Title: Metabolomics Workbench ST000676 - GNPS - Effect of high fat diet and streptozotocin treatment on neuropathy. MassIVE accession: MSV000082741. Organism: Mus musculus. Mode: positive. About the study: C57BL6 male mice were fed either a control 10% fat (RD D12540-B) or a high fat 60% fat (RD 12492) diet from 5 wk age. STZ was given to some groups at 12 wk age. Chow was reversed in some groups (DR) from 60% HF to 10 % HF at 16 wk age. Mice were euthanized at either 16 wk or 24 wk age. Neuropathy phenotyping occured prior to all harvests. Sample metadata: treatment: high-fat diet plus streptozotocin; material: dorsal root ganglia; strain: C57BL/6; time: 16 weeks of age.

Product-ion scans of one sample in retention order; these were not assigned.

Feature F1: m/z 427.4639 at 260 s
MZ | Abundance
----- | -----
427.4661 | 15
410.3878 | 7
410.3394 | 7
409.3828 | 7
409.3548 | 13
392.3619 | 17
341.1287 | 4
340.3560 | 100
326.3265 | 4
284.3353 | 18
256.2662 | 12
105.0254 | 5
88.1140 | 46
59.0619 | 10

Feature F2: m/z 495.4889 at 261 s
MZ | Abundance
----- | -----
495.4879 | 100
478.4765 | 2
478.4540 | 4
477.4795 | 25
477.2318 | 3
460.4486 | 3
437.4232 | 2
434.4698 | 1
413.2704 | 27
308.3295 | 1
301.1418 | 2
270.3158 | 1
239.2136 | 1
208.1771 | 1

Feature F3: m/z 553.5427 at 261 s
MZ | Abundance
----- | -----
553.5428 | 23
536.4696 | 3
536.4476 | 3
495.4904 | 100
478.4639 | 4
477.4815 | 19
434.4780 | 3
284.3292 | 3

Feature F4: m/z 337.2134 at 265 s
MZ | Abundance
----- | -----
337.2131 | 69
279.0894 | 4
59.0622 | 100

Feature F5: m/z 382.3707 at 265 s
MZ | Abundance
----- | -----
382.3706 | 100
365.3468 | 32
364.3968 | 34
364.3567 | 7
322.3156 | 4
312.3374 | 8
312.3211 | 13
296.3376 | 3
294.2832 | 3
270.3127 | 4
183.1671 | 9
103.1304 | 12
102.1289 | 8
59.0618 | 7

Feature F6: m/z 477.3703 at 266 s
MZ | Abundance
----- | -----
477.3740 | 100
460.2954 | 1
459.3405 | 2
459.3178 | 1
436.3195 | 9
436.2748 | 2
376.2942 | 6
313.2552 | 1
284.3312 | 4
126.0210 | 1
86.0736 | 2
84.0793 | 1
59.0636 | 18

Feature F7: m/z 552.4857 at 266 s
MZ | Abundance
----- | -----
552.4869 | 100
535.4611 | 49
494.4674 | 3
476.2353 | 5
385.3621 | 1
371.1122 | 2
284.3291 | 2
283.1863 | 2
283.1705 | 3
270.3217 | 2
177.1150 | 1
133.0864 | 5
89.0609 | 2
73.0672 | 1

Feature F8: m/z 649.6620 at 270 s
MZ | Abundance
----- | -----
649.6680 | 53
366.3799 | 5
338.3447 | 75
321.3138 | 6
312.3672 | 13
312.3243 | 100
311.3138 | 9
311.2950 | 7
303.3066 | 8
284.3322 | 13
270.3181 | 9
269.3024 | 4
269.2939 | 5
268.2956 | 18

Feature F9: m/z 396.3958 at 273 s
MZ | Abundance
----- | -----
396.3976 | 100
379.3654 | 6
338.3447 | 10
270.3165 | 2
135.1166 | 3
71.0592 | 2
59.0620 | 73

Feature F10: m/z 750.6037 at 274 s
MZ | Abundance
----- | -----
750.6005 | 51
565.4838 | 5
413.2692 | 100
411.9541 | 5
184.0727 | 6

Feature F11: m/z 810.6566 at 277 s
MZ | Abundance
----- | -----
810.6487 | 100
631.5261 | 3
473.3186 | 77
417.2568 | 19
391.2751 | 3
390.2712 | 4
389.2680 | 3
373.2657 | 3
372.2585 | 4
371.2592 | 3
361.1951 | 11
354.2539 | 3
338.3795 | 20
338.3440 | 10

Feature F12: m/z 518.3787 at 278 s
MZ | Abundance
----- | -----
518.3765 | 100
473.3206 | 78
417.2560 | 35
361.1933 | 41
305.1298 | 11
249.0673 | 4

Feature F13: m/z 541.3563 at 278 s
MZ | Abundance
----- | -----
541.3613 | 100
524.4199 | 5
524.3998 | 6
483.4801 | 5
483.4530 | 14
473.3172 | 11
361.1883 | 11
301.1425 | 6
254.1111 | 2
191.1064 | 7
165.0890 | 2
69.0456 | 10

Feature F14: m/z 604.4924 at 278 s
MZ | Abundance
----- | -----
587.3690 | 2
441.3191 | 2
326.3414 | 100
326.2838 | 2
279.1578 | 6
279.0911 | 3
205.0832 | 2
149.0202 | 4
132.1372 | 36
132.1160 | 3

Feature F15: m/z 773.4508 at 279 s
MZ | Abundance
----- | -----
773.4586 | 53
495.2999 | 100
301.1415 | 6

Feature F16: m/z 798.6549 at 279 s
MZ | Abundance
----- | -----
798.6560 | 100
780.5564 | 8
739.4648 | 2
473.3191 | 20
417.2597 | 7
408.3079 | 2
391.2886 | 20
361.1934 | 4
326.3773 | 3
326.3451 | 52
326.2903 | 7
184.0705 | 3
167.0335 | 2
149.0236 | 4

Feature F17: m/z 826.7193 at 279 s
MZ | Abundance
----- | -----
826.7256 | 82
808.6095 | 6
808.5740 | 2
808.4778 | 2
641.5071 | 3
549.4789 | 2
436.3519 | 3
419.3132 | 14
391.2878 | 13
385.2825 | 5
354.4105 | 100
354.3680 | 12
167.0327 | 2
149.0208 | 5

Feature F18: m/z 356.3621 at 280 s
MZ | Abundance
----- | -----
339.3445 | 100
338.3817 | 7
338.3444 | 23
322.3190 | 8
304.3132 | 7
303.2953 | 4
298.3072 | 28
296.3387 | 5
280.2992 | 4
254.2812 | 3
142.1220 | 3
114.0922 | 4
83.0855 | 3
59.0618 | 58

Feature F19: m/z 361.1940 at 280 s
MZ | Abundance
----- | -----
361.1928 | 100
344.3092 | 6
344.1595 | 12
325.2298 | 4
320.2949 | 11
320.2808 | 4
305.1275 | 34
301.1641 | 6
301.1410 | 37
301.0344 | 3
249.0679 | 36
164.0775 | 3
163.0712 | 8
155.0276 | 5

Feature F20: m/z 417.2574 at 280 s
MZ | Abundance
----- | -----
417.2571 | 84
400.3481 | 17
382.3794 | 3
361.1966 | 100
305.1309 | 42
304.1477 | 4
256.1907 | 2
255.1909 | 2
249.0679 | 25
149.0226 | 3
147.1233 | 4
139.1286 | 3
57.0720 | 4

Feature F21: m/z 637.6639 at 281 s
MZ | Abundance
----- | -----
637.6696 | 12
621.3140 | 71
565.2516 | 10
509.1816 | 15
453.1234 | 4
340.4122 | 2
326.3406 | 100
326.2929 | 9
312.3238 | 7
300.3362 | 2
299.3092 | 3
279.1170 | 2
270.3220 | 4
223.0509 | 3

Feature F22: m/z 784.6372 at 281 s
MZ | Abundance
----- | -----
784.6321 | 92
599.5264 | 3
595.4689 | 3
473.3197 | 100
417.2587 | 35
413.2708 | 3
394.3060 | 4
393.3243 | 6
361.1933 | 24
305.1393 | 4
249.0685 | 4

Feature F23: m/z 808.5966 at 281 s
MZ | Abundance
----- | -----
808.5933 | 100
791.5717 | 8
773.5638 | 66
629.5323 | 5
629.5066 | 13
623.5002 | 4
496.2929 | 3
389.2707 | 45
371.2603 | 36
353.2457 | 27
335.2397 | 6
325.2498 | 6
253.1956 | 4
251.1775 | 3

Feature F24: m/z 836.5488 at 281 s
MZ | Abundance
----- | -----
836.5515 | 66
819.5251 | 50
801.5072 | 19
783.5107 | 3
647.5010 | 5
385.2753 | 65
361.2751 | 39
337.2741 | 100

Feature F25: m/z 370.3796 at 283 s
MZ | Abundance
----- | -----
370.3768 | 100
353.3650 | 2
353.3380 | 12
352.3907 | 4
352.3634 | 9
328.3193 | 2
312.3310 | 14
282.3170 | 14
227.1244 | 2
173.1313 | 1
133.0859 | 1
121.0656 | 1
59.0618 | 32
58.0658 | 1

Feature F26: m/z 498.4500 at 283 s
MZ | Abundance
----- | -----
498.4496 | 100
449.3816 | 2
440.4640 | 1
440.4417 | 4
440.3988 | 6
440.3693 | 12
439.3740 | 3
413.2762 | 3
397.2977 | 2
372.9805 | 6
284.3034 | 2
59.0628 | 1

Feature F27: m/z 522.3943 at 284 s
MZ | Abundance
----- | -----
522.3963 | 100
505.4893 | 1
505.4671 | 1
505.4392 | 8
505.4005 | 1
505.3710 | 3
504.4648 | 1
504.3773 | 10
448.3559 | 2
368.3936 | 7
368.3761 | 1
350.3766 | 14
155.0112 | 1
132.1368 | 8

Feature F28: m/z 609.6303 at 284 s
MZ | Abundance
----- | -----
592.3674 | 8
591.3407 | 8
549.3306 | 8
314.1484 | 3
313.1436 | 9
298.3500 | 17
298.3158 | 100
298.2930 | 4
284.3298 | 33
270.3192 | 22

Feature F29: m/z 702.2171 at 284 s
MZ | Abundance
----- | -----
702.2214 | 100
667.1796 | 8
644.2787 | 7
519.1359 | 3
445.1242 | 25
429.0916 | 25
371.0993 | 38
355.0738 | 35
341.0207 | 17
326.9691 | 4
297.0811 | 6
281.0513 | 9
266.9995 | 8
223.0624 | 9

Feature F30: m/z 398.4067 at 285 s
MZ | Abundance
----- | -----
398.4017 | 83
381.3721 | 100
380.3913 | 23
380.3606 | 21
366.3771 | 23
366.3567 | 6
352.3569 | 13
342.3415 | 48
340.3568 | 14
338.3455 | 10
284.3004 | 6
282.3171 | 61
254.2917 | 7
59.0636 | 30

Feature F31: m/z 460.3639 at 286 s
MZ | Abundance
----- | -----
460.3665 | 100
443.4001 | 6
425.3786 | 3
404.2466 | 9
383.3177 | 86
372.3230 | 6
348.1775 | 7
302.1579 | 15
301.1389 | 6
285.2711 | 2
159.0655 | 39
81.0730 | 3

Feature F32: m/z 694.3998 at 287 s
MZ | Abundance
----- | -----
694.4031 | 36
579.5383 | 100
415.2478 | 4
413.2554 | 3
407.2534 | 5
302.1450 | 5
301.1419 | 6
184.0744 | 7
74.0982 | 2

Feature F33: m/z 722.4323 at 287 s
MZ | Abundance
----- | -----
722.4309 | 100
705.4725 | 3
621.3369 | 6
621.3037 | 8
607.5545 | 3
605.5452 | 1
443.3202 | 1
332.3155 | 5
102.1296 | 13

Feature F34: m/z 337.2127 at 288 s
MZ | Abundance
----- | -----
337.2140 | 74
319.3358 | 10
279.0940 | 5
267.2653 | 4
137.1293 | 4
97.1008 | 3
95.0865 | 12
85.1029 | 4
83.0859 | 4
81.0702 | 7
71.0879 | 4
69.0721 | 3
59.0625 | 100
57.0717 | 7

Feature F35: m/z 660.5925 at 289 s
MZ | Abundance
----- | -----
660.5927 | 17
382.4404 | 2
270.3168 | 100
184.0728 | 35

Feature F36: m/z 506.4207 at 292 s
MZ | Abundance
----- | -----
506.4260 | 100
489.3176 | 15
471.3714 | 2
465.3713 | 4
453.2061 | 1
433.2540 | 4
377.1913 | 6
321.1201 | 2
221.1971 | 2
88.1122 | 64

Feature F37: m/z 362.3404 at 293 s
MZ | Abundance
----- | -----
362.3435 | 100
360.3249 | 14
345.2590 | 6
344.3454 | 5
327.2795 | 11
327.2604 | 8
327.2390 | 9
327.2032 | 10
327.1894 | 4
309.2387 | 8
258.0070 | 3
199.1302 | 4
165.1197 | 3
113.0939 | 3

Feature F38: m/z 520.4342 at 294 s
MZ | Abundance
----- | -----
520.4377 | 34
520.4283 | 30
503.3415 | 39
503.3187 | 39
503.2961 | 65
485.3846 | 26
462.4018 | 100
444.3973 | 61
444.3777 | 32
254.2775 | 19
130.1685 | 58
130.0973 | 18
102.1251 | 63
88.1135 | 25

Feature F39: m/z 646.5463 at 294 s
MZ | Abundance
----- | -----
629.4480 | 26
587.3436 | 28
483.3616 | 18
389.2699 | 35
371.2576 | 36
368.4249 | 89
368.3668 | 76
368.3492 | 100
353.2419 | 19
335.2263 | 15
279.1003 | 10
256.3004 | 10
184.0652 | 17
88.1111 | 21

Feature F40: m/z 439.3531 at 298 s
MZ | Abundance
----- | -----
439.3581 | 100
422.3705 | 3
387.3595 | 2
352.3549 | 10
352.2267 | 1
338.3400 | 2
256.9732 | 2
256.8872 | 1
214.9506 | 2
138.0521 | 1
133.0826 | 1
102.1259 | 1
88.1114 | 1
59.0625 | 1

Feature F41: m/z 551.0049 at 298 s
MZ | Abundance
----- | -----
551.0063 | 100
494.9406 | 8
432.4301 | 1
370.1266 | 3
300.3175 | 1
140.1443 | 6
58.0714 | 1

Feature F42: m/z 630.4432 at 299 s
MZ | Abundance
----- | -----
630.4520 | 100
571.3954 | 6
571.3672 | 15
554.4641 | 4
467.4057 | 4
425.3917 | 8
413.2609 | 1
352.4069 | 1
300.3290 | 14
86.0992 | 1

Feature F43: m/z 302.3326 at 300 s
MZ | Abundance
----- | -----
302.3327 | 100
284.3237 | 4
267.2086 | 1
133.0883 | 6
132.0809 | 8
119.0727 | 1
118.0664 | 3

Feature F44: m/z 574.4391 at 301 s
MZ | Abundance
----- | -----
574.4385 | 100
539.4272 | 1
444.3811 | 2
444.3622 | 1
397.3250 | 1
300.3266 | 1
300.3094 | 1
296.3339 | 6
279.1601 | 20
205.0848 | 8
149.0226 | 10
88.1118 | 15

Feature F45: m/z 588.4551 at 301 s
MZ | Abundance
----- | -----
588.4602 | 100
545.3541 | 16
487.3422 | 9
431.2732 | 7
425.4026 | 8
375.2161 | 7
310.3530 | 18
310.3254 | 16
300.3281 | 25
205.0818 | 2
102.1279 | 33
88.1139 | 3

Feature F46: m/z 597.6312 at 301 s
MZ | Abundance
----- | -----
597.6358 | 32
300.3271 | 46
298.3106 | 100
111.0912 | 2

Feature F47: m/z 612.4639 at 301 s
MZ | Abundance
----- | -----
612.4664 | 38
595.5055 | 3
577.4512 | 3
487.0552 | 4
338.3378 | 3
301.3408 | 3
300.3279 | 100
282.3160 | 3

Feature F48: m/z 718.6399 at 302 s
MZ | Abundance
----- | -----
700.5472 | 3
700.5179 | 3
603.5394 | 12
556.5333 | 2
419.3166 | 3
300.3258 | 100
185.0780 | 9
184.0730 | 57

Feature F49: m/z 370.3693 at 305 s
MZ | Abundance
----- | -----
370.3712 | 100
353.3568 | 3
353.3411 | 4
352.3966 | 5
352.3608 | 17
323.3326 | 25
314.3177 | 2
282.3361 | 1
282.3175 | 3
268.3013 | 2
267.2688 | 2
266.2804 | 2
88.1135 | 2
59.0635 | 3

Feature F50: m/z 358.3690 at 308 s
MZ | Abundance
----- | -----
341.3581 | 15
341.0950 | 33
340.3844 | 100
339.3804 | 2
338.3824 | 6
323.2972 | 3
284.3326 | 3
272.2960 | 16
256.9633 | 7
256.3017 | 16
254.2876 | 8

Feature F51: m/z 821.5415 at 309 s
MZ | Abundance
----- | -----
821.5367 | 100
803.4986 | 5
763.5952 | 2
759.4209 | 7
724.5515 | 6
649.5159 | 3
460.2471 | 5
430.2552 | 4
413.2625 | 2
385.2730 | 54
340.2823 | 2
339.2934 | 64
59.0648 | 1

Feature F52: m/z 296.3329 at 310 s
MZ | Abundance
----- | -----
296.3313 | 34
279.1598 | 23
205.0860 | 20
149.0228 | 100
121.0277 | 3

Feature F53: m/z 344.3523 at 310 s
MZ | Abundance
----- | -----
344.3540 | 76
327.3503 | 13
327.2079 | 11
327.0771 | 100
327.0115 | 17
303.1393 | 6
284.3308 | 7
282.3196 | 10
282.3048 | 4
251.0504 | 5
250.9948 | 13
215.0253 | 7
174.9897 | 5
153.0694 | 6

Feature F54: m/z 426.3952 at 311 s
MZ | Abundance
----- | -----
426.3969 | 100
409.4111 | 2
409.3574 | 2
408.4494 | 2
408.3819 | 16
368.3909 | 15
348.3606 | 3
338.3508 | 6
298.3197 | 2
296.3274 | 2
284.2946 | 3
282.3154 | 5
280.2961 | 2
59.0626 | 9

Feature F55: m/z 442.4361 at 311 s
MZ | Abundance
----- | -----
425.4017 | 79
425.3661 | 20
425.3151 | 30
425.2715 | 30
424.4176 | 20
386.3445 | 19
384.3841 | 52
375.3583 | 28
369.3948 | 37
327.2876 | 35
171.0512 | 13
102.1240 | 19
88.1135 | 54
59.0631 | 100

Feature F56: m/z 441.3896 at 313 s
MZ | Abundance
----- | -----
424.3064 | 7
423.4303 | 9
381.2931 | 19
368.3880 | 100
341.3261 | 41
340.3543 | 18
284.2889 | 31
284.2588 | 4
88.1113 | 7
74.1078 | 3
74.0950 | 7
59.0616 | 2

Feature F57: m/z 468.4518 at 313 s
MZ | Abundance
----- | -----
468.4548 | 100
451.4580 | 51
451.3699 | 21
450.4631 | 21
450.4147 | 18
436.4109 | 9
433.4048 | 29
415.4074 | 9
410.4104 | 20
392.3586 | 15
368.3897 | 16
283.1706 | 19
180.1709 | 14
59.0631 | 25

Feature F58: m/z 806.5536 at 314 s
MZ | Abundance
----- | -----
806.5582 | 100
789.4971 | 4
748.5455 | 6
726.5640 | 3
726.5251 | 4
724.5516 | 6
708.5759 | 17
678.5229 | 3
665.5120 | 6
621.5551 | 4
546.5388 | 3
528.5082 | 3
414.2710 | 4
184.0726 | 10

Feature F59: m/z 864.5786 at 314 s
MZ | Abundance
----- | -----
864.5860 | 93
847.5639 | 54
847.5151 | 7
829.5394 | 14
811.5327 | 4
806.5546 | 13
675.5605 | 6
675.5187 | 5
389.3026 | 17
387.2875 | 10
385.2722 | 61
365.3049 | 100
363.2927 | 11
361.2742 | 10

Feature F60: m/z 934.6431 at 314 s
MZ | Abundance
----- | -----
934.6442 | 100
805.4938 | 6
749.4265 | 21
731.4178 | 8
693.3677 | 12
675.3541 | 6
639.4355 | 2
637.3024 | 10
619.2968 | 3
581.2380 | 5
563.2361 | 4
527.2983 | 10
471.2402 | 6
415.1796 | 4
